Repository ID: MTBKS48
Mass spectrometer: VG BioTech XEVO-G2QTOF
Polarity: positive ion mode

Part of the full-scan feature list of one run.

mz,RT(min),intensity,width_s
184.988,14.05,3.4e2,2
184.985,14.05,3.3e2,1
171.993,14.06,3.6e2,1
107.951,14.07,3.8e2,1
117.937,14.07,3.8e2,1
117.933,14.07,3.6e2,2
182.983,14.08,8.6e2,1
118.943,14.09,7.3e2,7
159.971,14.09,3.3e2,1
145.930,14.10,4.7e2,4
143.960,14.10,4.1e2,1
184.985,14.11,4.3e2,4
159.965,14.11,5.3e2,2
97.967,14.12,3.6e2,1
117.934,14.14,5.4e2,1
107.951,14.15,3.2e2,3
169.976,14.16,3.2e2,3
159.968,14.17,5.4e2,2
159.965,14.20,4.0e2,1
184.983,14.20,3.4e2,1
184.989,14.24,3.9e2,1
145.933,14.25,3.5e2,1
163.939,14.25,7.4e2,1
159.968,14.26,6.0e2,1
143.958,14.26,5.1e2,2
187.963,14.26,3.4e2,2
184.985,14.27,4.3e2,4
136.953,14.27,3.3e2,1
117.935,14.27,4.8e2,1
159.967,14.28,3.9e2,2
145.930,14.30,4.7e2,2
182.988,14.31,6.3e2,1
143.961,14.31,3.8e2,1
159.965,14.32,6.3e2,0
159.969,14.32,5.1e2,3
184.985,14.35,4.2e2,3
163.938,14.36,5.7e2,1
107.950,14.38,3.8e2,1
143.959,14.39,4.9e2,3
169.977,14.40,3.7e2,2
143.961,14.42,3.1e2,1
145.931,14.42,4.4e2,1
130.967,14.43,7.9e2,4
97.970,14.43,3.3e2,1
184.987,14.44,3.7e2,1
163.941,14.44,6.9e2,8
159.967,14.46,4.2e2,3
159.970,14.46,3.9e2,2
143.960,14.48,4.4e2,3
145.930,14.48,4.0e2,2
159.973,14.49,3.3e2,1
117.934,14.51,3.5e2,1
130.965,14.52,5.9e2,1
128.952,14.53,6.6e2,1
97.969,14.56,3.6e2,2
182.987,14.57,9.0e2,2
143.959,14.57,4.2e2,1
163.939,14.58,5.4e2,1
145.930,14.59,3.9e2,2
159.969,14.60,5.5e2,3
143.960,14.60,4.5e2,2
97.971,14.60,3.6e2,1
117.935,14.61,3.3e2,1
130.969,14.62,6.3e2,1
139.963,14.63,3.3e2,1
118.942,14.64,4.6e2,2
145.929,14.65,3.9e2,1
97.969,14.65,4.4e2,1
163.941,14.66,6.2e2,3
159.968,14.66,4.1e2,2
169.975,14.68,4.2e2,1
118.941,14.71,3.8e2,1
159.967,14.71,5.7e2,1
130.966,14.72,8.5e2,11
182.988,14.74,7.4e2,1
163.940,14.74,6.3e2,6
182.985,14.75,9.3e2,13
143.963,14.75,3.6e2,1
117.937,14.76,3.8e2,1
118.943,14.76,4.5e2,4
117.934,14.77,3.7e2,2
143.959,14.77,4.7e2,1
145.929,14.78,4.0e2,1
281.048,14.78,4.0e2,2
139.965,14.79,3.2e2,1
281.048,14.81,3.5e2,1
142.960,14.82,3.2e2,1
159.970,14.82,4.4e2,2
182.983,14.82,5.9e2,1
163.943,14.83,4.4e2,1
97.969,14.83,3.9e2,1
182.990,14.84,3.9e2,1
145.929,14.85,3.2e2,1
163.941,14.85,6.1e2,1
143.958,14.85,5.5e2,1
159.967,14.88,4.8e2,4
139.962,14.91,3.4e2,1
143.961,14.92,4.2e2,1
145.930,14.93,3.5e2,2
182.985,14.94,8.0e2,3
159.966,14.95,5.2e2,2
97.969,14.99,3.2e2,1
